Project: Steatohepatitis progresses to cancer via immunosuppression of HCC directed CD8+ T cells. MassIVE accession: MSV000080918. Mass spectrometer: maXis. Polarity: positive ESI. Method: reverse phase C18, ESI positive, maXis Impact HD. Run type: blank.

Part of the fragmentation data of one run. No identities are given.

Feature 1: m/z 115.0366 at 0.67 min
strong (>30%): 115.0400
medium (5-30%): 90.9472

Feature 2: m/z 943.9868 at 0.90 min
strong (>30%): 943.9963
medium (5-30%): 826.3679 705.5792 580.7081 767.1154 661.2272 793.2468 596.7144 684.2036

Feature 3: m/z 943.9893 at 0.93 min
strong (>30%): 943.9917
medium (5-30%): 562.7366 700.4417 355.0785 751.8186

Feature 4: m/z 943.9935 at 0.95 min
strong (>30%): 943.9893
medium (5-30%): 723.7518 482.6696 792.1789 756.1600 694.5803 752.8409 836.8320 927.8537 371.0961
weak (<5%): 799.9006

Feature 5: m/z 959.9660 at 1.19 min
strong (>30%): 959.9695
medium (5-30%): 709.2643 786.2297 303.2371 136.0064 656.6774 509.1595 713.9647 793.8167 757.3372 746.3841 798.0767 636.5044

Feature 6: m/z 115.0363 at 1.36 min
strong (>30%): 115.0387 112.5273

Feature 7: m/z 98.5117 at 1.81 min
strong (>30%): 87.0043 96.0074
medium (5-30%): 90.0088

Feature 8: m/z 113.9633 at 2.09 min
strong (>30%): 113.9633 90.9502
medium (5-30%): 93.0738

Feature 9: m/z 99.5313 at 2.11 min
strong (>30%): 96.0095 87.0043 88.0270 79.0149
medium (5-30%): 91.0248 82.9974 77.9965

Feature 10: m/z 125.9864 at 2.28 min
strong (>30%): 84.9599
medium (5-30%): 106.0204 83.0455

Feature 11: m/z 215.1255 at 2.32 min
strong (>30%): 215.1280
medium (5-30%): 191.9425 172.9574 154.9207 84.9593 163.0065 129.9758 209.9775 191.9653 213.0250 182.9479 155.0703 168.9717 132.8820 191.0599
weak (<5%): 133.9836 172.9131

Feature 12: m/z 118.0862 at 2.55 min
strong (>30%): 118.0858
medium (5-30%): 101.0198

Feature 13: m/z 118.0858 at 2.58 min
strong (>30%): 118.0871
medium (5-30%): 117.0036 118.1200 117.9603

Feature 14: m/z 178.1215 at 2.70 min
strong (>30%): 178.1231
medium (5-30%): 161.0002 157.0104 143.0533 154.2017 167.0306 150.9705 100.9889 119.0415 154.9400 131.0006

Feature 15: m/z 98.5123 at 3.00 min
strong (>30%): 98.5121 87.0032
medium (5-30%): 96.0091

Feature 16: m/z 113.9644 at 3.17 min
strong (>30%): 113.9683 97.0036

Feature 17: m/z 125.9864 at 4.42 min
strong (>30%): 84.9592 102.9704
medium (5-30%): 125.9851 115.0268

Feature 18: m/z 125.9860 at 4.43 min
strong (>30%): 84.9595
medium (5-30%): 102.9704 113.0283 123.0419 125.9831 85.9443

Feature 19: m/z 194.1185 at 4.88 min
strong (>30%): 194.1205
medium (5-30%): 135.0472 189.9765 117.0861 101.9464 168.9374 189.9997 170.9441 150.9307
weak (<5%): 131.1649

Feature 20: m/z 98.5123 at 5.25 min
strong (>30%): 98.5127 96.0108
medium (5-30%): 96.5107

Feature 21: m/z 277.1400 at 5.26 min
strong (>30%): 277.1367
medium (5-30%): 264.1096 243.0273 224.9677 115.0518 210.9409 252.0113 165.9003 262.9722 195.9103 219.0373 132.9013 230.9129 149.0122 229.9960

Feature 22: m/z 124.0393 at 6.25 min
strong (>30%): 124.0414
medium (5-30%): 83.0625 108.9594

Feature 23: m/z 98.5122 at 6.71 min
strong (>30%): 96.0093 87.0040
medium (5-30%): 79.0210 86.0066 95.9734

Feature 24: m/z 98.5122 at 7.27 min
strong (>30%): 87.0034 95.0113
medium (5-30%): 77.9961 79.0212 96.0092

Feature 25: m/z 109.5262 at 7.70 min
strong (>30%): 96.0083 87.0038 99.0105
medium (5-30%): 86.0097 105.0029 77.9963 98.0154

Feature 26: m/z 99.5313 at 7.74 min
strong (>30%): 87.0034 96.0048 77.9996
medium (5-30%): 89.0150 86.0039 97.0249

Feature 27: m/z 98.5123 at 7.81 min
strong (>30%): 87.0048
medium (5-30%): 88.0030 88.0213 97.0100 90.9439 95.8590 94.9291 95.0352

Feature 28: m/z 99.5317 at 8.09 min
strong (>30%): 87.0055 96.0081 97.0289
medium (5-30%): 97.0098 98.0160

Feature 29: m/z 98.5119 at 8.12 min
strong (>30%): 87.0038
medium (5-30%): 86.0083 96.0115

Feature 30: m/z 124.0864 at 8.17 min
strong (>30%): 124.0386 124.0871
medium (5-30%): 123.0555 123.0947

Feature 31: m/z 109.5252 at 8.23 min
strong (>30%): 87.0031 96.0121 99.0129
medium (5-30%): 77.9988 106.0168 92.9021 104.0368

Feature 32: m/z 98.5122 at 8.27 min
strong (>30%): 96.0101 87.0041
medium (5-30%): 97.0089 78.0003 77.9464 88.0038 95.0625 78.0837

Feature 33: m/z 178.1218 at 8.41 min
strong (>30%): 178.1199 119.0491
medium (5-30%): 175.0459 98.9752 148.0594 153.9961 153.9460 140.9957 138.0994 134.0152 172.9470

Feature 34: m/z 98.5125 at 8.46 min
strong (>30%): 96.0091 87.0045
medium (5-30%): 91.9124 90.9474

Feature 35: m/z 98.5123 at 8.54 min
strong (>30%): 96.0136 87.0038 88.0232 78.0010

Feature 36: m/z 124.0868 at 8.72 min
strong (>30%): 124.0867 124.0381
weak (<5%): 124.1312 123.0954

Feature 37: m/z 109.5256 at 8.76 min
strong (>30%): 96.0083 87.0015 98.0154
medium (5-30%): 77.9986 105.0144

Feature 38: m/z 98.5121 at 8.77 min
strong (>30%): 87.0021 96.0116 81.0708

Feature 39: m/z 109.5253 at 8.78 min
strong (>30%): 87.0053 96.0098
medium (5-30%): 86.0066 99.0134 90.0086 89.9626 95.0105 96.8877 90.9026 99.9448 92.8947 77.9988

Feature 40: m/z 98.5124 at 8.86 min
strong (>30%): 95.0108 77.9986 87.0051 90.9482 96.0128

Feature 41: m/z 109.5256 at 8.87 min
strong (>30%): 96.0095 87.0036 97.0275
medium (5-30%): 104.0194 88.0048

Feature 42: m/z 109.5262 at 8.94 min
strong (>30%): 96.0105 87.0049
medium (5-30%): 83.9533 95.0106 97.0082 98.0156 99.0104 97.9507 88.0158

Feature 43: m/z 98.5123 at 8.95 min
strong (>30%): 96.0103 87.0033
medium (5-30%): 88.0215

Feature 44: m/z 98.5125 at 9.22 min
strong (>30%): 87.0046 96.0106 86.0066

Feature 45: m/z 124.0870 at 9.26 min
strong (>30%): 124.0878 124.0398
medium (5-30%): 123.0953 123.0542
weak (<5%): 124.0183

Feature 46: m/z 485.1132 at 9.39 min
strong (>30%): 485.1113
medium (5-30%): 262.9727 184.0834 359.7705 483.2460 398.8947 457.0559 176.0884 463.2322 211.0072 262.0321 451.3441 289.8684 313.2666 226.9124 302.1796 422.3387 255.1562 475.6844 297.0189 247.2431 312.9119

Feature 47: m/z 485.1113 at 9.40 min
strong (>30%): 485.1084
medium (5-30%): 420.0093 355.2284 244.1403 466.7375 449.4726 136.9312 159.0070 207.1809 445.2119 271.0635 142.9508 448.2035 230.9286 444.7783 465.1960 417.0305 424.7770 459.8425
weak (<5%): 463.2166 478.1459 121.1045

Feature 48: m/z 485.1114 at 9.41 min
strong (>30%): 485.1129
medium (5-30%): 482.0464 294.7037 184.0685 193.1582 231.0344 456.2203 458.7931 165.1250 390.8860 440.0222 204.8847 210.1791 312.9100 99.1033 227.0652 198.9825 226.9507 327.9874 350.8255 367.3155
weak (<5%): 190.1372

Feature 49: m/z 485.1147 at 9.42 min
strong (>30%): 485.1099
medium (5-30%): 299.0717 467.2352 360.9913 261.2586 340.2255 288.8732 426.3806 481.0299 275.0275 116.0775 278.1206 273.0841 97.1019
weak (<5%): 190.0096 357.9001 377.1164 393.0656 483.1909 184.8793 215.1519 466.3938

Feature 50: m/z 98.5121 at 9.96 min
strong (>30%): 96.0104 87.0033 96.9988 86.0052 87.0492

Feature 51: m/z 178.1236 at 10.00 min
strong (>30%): 178.1252
medium (5-30%): 166.0650 137.0941 114.9675 137.9199 149.0832 119.0486 135.9214 159.0088 91.0563 134.0116

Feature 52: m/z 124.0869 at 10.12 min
strong (>30%): 124.0865
weak (<5%): 113.9568

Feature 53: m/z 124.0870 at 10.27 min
strong (>30%): 124.0865
medium (5-30%): 123.0882 124.0402
weak (<5%): 123.9638

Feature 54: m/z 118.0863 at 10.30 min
strong (>30%): 118.0867
medium (5-30%): 117.9617 117.0770 117.9825 116.9673

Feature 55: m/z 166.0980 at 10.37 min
strong (>30%): 166.0988
medium (5-30%): 84.9585 124.0894 143.9946 80.9453 149.0241 148.0900 149.0711 120.0849

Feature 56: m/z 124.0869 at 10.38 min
strong (>30%): 124.0867 124.0383
medium (5-30%): 123.9704 123.0920

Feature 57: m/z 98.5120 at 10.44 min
strong (>30%): 87.0048 96.0119 82.9969
medium (5-30%): 94.9951

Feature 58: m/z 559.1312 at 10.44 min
strong (>30%): 559.1288
medium (5-30%): 372.0992
weak (<5%): 557.3297 373.0996 487.1047 164.9164 370.8881 375.0973 511.8003 529.3705 315.2644 374.1017 288.9238 510.0954 208.1311 223.0649 299.0654 101.0726 557.1711 341.9587 80.9498 250.9892

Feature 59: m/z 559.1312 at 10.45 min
strong (>30%): 559.1298
weak (<5%): 300.0645 371.0911 374.0906 227.9595 358.0641 499.7530 318.8948 226.0419 296.9453 498.2393 519.4377 543.4302 557.3304 207.0365 357.0813 549.0032 373.0774 556.8187 174.9870 357.0565 447.1148

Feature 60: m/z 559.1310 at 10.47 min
strong (>30%): 559.1295
medium (5-30%): 373.0980
weak (<5%): 371.1099 226.0547 357.0709 227.0452 373.0602 223.0642 372.1004 503.0257 239.0654 287.0039 445.8435 337.9166 266.9952 516.1981 219.1378 392.9125 507.4951 100.0846 207.0303 385.2871
